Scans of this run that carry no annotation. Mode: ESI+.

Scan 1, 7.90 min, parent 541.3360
BIG PEAKS (> 50 %) | 541.337,281.081
MID-SIZE PEAKS (15–50 %) | 282.083
SMALL PEAKS (≤ 15 %) | 299.092,331.045,375.140,280.129,175.076,165.056,259.074

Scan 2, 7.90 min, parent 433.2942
BIG PEAKS (> 50 %) | 433.290
MID-SIZE PEAKS (15–50 %) | 369.238,387.248,415.285
SMALL PEAKS (≤ 15 %) | 370.245,387.277,416.286,229.082,431.276,229.112

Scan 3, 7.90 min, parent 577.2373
BIG PEAKS (> 50 %) | 349.142
MID-SIZE PEAKS (15–50 %) | 346.248,345.232,350.148
SMALL PEAKS (≤ 15 %) | 575.378,337.178,319.224,157.021,428.164,168.090

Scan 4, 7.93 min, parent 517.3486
BIG PEAKS (> 50 %) | 517.350
SMALL PEAKS (≤ 15 %) | 259.098,515.333,123.083,458.341,515.254,245.121,285.088,261.159,89.057

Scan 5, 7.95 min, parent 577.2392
BIG PEAKS (> 50 %) | 577.239
MID-SIZE PEAKS (15–50 %) | 349.140
SMALL PEAKS (≤ 15 %) | 345.239,243.168,350.143,537.244,259.098,538.243,347.249,337.244

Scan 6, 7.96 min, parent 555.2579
BIG PEAKS (> 50 %) | 403.139,165.054
MID-SIZE PEAKS (15–50 %) | 404.138,555.260
SMALL PEAKS (≤ 15 %) | 327.156,265.074,135.116,237.077,235.017,553.254

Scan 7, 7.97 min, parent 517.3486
BIG PEAKS (> 50 %) | 517.351
MID-SIZE PEAKS (15–50 %) | 259.093
SMALL PEAKS (≤ 15 %) | 515.259,229.088,287.077,261.183,515.347,306.669,204.192,213.056

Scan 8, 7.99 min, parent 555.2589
BIG PEAKS (> 50 %) | 403.137,165.056
MID-SIZE PEAKS (15–50 %) | 265.072
SMALL PEAKS (≤ 15 %) | 209.085,404.140,166.059,552.364,153.126,421.147,266.071

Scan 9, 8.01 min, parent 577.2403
BIG PEAKS (> 50 %) | 577.241
MID-SIZE PEAKS (15–50 %) | 537.252,349.142
SMALL PEAKS (≤ 15 %) | 538.249,350.144,547.176,244.174,575.219,548.199,508.202

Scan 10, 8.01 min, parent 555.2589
BIG PEAKS (> 50 %) | 165.055,403.137
MID-SIZE PEAKS (15–50 %) | 553.296,166.058,555.259,153.126,552.360
SMALL PEAKS (≤ 15 %) | 265.069,553.241,215.108

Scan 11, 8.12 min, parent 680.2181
BIG PEAKS (> 50 %) | 621.233,680.221,622.242,473.197,562.220
MID-SIZE PEAKS (15–50 %) | 563.229,391.192,516.212,665.302,478.215

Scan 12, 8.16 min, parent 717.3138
BIG PEAKS (> 50 %) | 717.313
MID-SIZE PEAKS (15–50 %) | 699.307,555.263,497.255,700.305,409.203
SMALL PEAKS (≤ 15 %) | 599.274,424.220,498.259,598.289

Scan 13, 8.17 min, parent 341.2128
BIG PEAKS (> 50 %) | 341.213
SMALL PEAKS (≤ 15 %) | 173.024,123.043,162.020,339.190,81.069,254.128,159.118,151.074,172.017

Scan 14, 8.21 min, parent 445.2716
BIG PEAKS (> 50 %) | 183.041
MID-SIZE PEAKS (15–50 %) | 155.009
SMALL PEAKS (≤ 15 %) | 375.251,133.087,263.240,133.101,443.281,98.984,317.185,134.088

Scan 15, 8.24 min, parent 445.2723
BIG PEAKS (> 50 %) | 183.042
MID-SIZE PEAKS (15–50 %) | 155.011,443.285
SMALL PEAKS (≤ 15 %) | 133.085,263.240,155.098,98.988,403.184,89.060,144.077

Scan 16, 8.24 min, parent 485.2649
BIG PEAKS (> 50 %) | 485.268
SMALL PEAKS (≤ 15 %) | 148.998,259.099,337.278,229.087,377.262,223.039,325.071,217.088,483.350

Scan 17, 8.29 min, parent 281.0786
BIG PEAKS (> 50 %) | 281.080
MID-SIZE PEAKS (15–50 %) | 119.086,247.118,256.939,191.175,136.931,208.116,255.176,113.087,179.109

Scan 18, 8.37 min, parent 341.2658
BIG PEAKS (> 50 %) | 341.268
SMALL PEAKS (≤ 15 %) | 121.101,285.038,295.155,322.058,284.061,285.062,299.967,308.684,337.070

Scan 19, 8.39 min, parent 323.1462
BIG PEAKS (> 50 %) | 323.147
MID-SIZE PEAKS (15–50 %) | 281.078,321.234
SMALL PEAKS (≤ 15 %) | 185.055,299.091,239.066,297.112,217.055,183.081,213.059

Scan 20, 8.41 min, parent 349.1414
BIG PEAKS (> 50 %) | 349.145
SMALL PEAKS (≤ 15 %) | 199.070,276.196,240.122,270.065,275.117,323.088,275.232,153.053,331.064

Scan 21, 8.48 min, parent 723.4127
BIG PEAKS (> 50 %) | 723.413,222.220
MID-SIZE PEAKS (15–50 %) | 120.079,223.226,180.174,570.267
SMALL PEAKS (≤ 15 %) | 543.366,282.113,479.353,639.264

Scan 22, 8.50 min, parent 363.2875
BIG PEAKS (> 50 %) | 363.288
MID-SIZE PEAKS (15–50 %) | 180.074,361.220,128.059,143.996,99.116,359.090
SMALL PEAKS (≤ 15 %) | 226.928,271.251,303.131

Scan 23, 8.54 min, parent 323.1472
BIG PEAKS (> 50 %) | 323.150
MID-SIZE PEAKS (15–50 %) | 281.077,239.076,241.046,213.056
SMALL PEAKS (≤ 15 %) | 281.098,255.065,284.162,240.081,300.090

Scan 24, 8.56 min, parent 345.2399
BIG PEAKS (> 50 %) | 345.237
MID-SIZE PEAKS (15–50 %) | 243.172,125.056,143.070,286.079,120.089
SMALL PEAKS (≤ 15 %) | 288.210,311.300,273.096,127.075

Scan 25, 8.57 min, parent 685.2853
BIG PEAKS (> 50 %) | 685.287
MID-SIZE PEAKS (15–50 %) | 569.239,482.229
SMALL PEAKS (≤ 15 %) | 591.225,548.237,637.263,547.234,541.245,597.252,638.270

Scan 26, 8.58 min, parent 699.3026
BIG PEAKS (> 50 %) | 699.307,517.385,591.269
MID-SIZE PEAKS (15–50 %) | 643.170,519.287,592.262,469.186,468.359,335.256,579.228

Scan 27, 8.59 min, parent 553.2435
BIG PEAKS (> 50 %) | 553.244
MID-SIZE PEAKS (15–50 %) | 525.257,437.197
SMALL PEAKS (≤ 15 %) | 377.174,393.202,419.133,407.222,363.165,480.254,463.251

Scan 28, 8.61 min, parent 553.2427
BIG PEAKS (> 50 %) | 553.250
MID-SIZE PEAKS (15–50 %) | 419.140,401.126,327.168,525.252
SMALL PEAKS (≤ 15 %) | 432.213,181.127,393.199,299.092,251.073

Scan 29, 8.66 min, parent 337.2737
BIG PEAKS (> 50 %) | 337.276
SMALL PEAKS (≤ 15 %) | 81.071,79.056,163.144,335.153,321.284,109.103,105.069,221.195,275.050

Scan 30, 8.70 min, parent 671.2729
BIG PEAKS (> 50 %) | 597.236,671.272,598.239
MID-SIZE PEAKS (15–50 %) | 467.171,441.188,599.240,569.240
SMALL PEAKS (≤ 15 %) | 468.173,469.183,442.192

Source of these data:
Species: Citrus sinensis
MS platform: maXis 4G
Preparation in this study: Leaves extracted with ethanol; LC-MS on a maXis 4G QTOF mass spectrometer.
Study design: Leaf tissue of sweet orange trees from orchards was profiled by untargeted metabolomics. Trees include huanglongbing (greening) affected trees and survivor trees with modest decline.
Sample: method: maXis 4G LC-MS; extract: ethanol; material: leaf
Data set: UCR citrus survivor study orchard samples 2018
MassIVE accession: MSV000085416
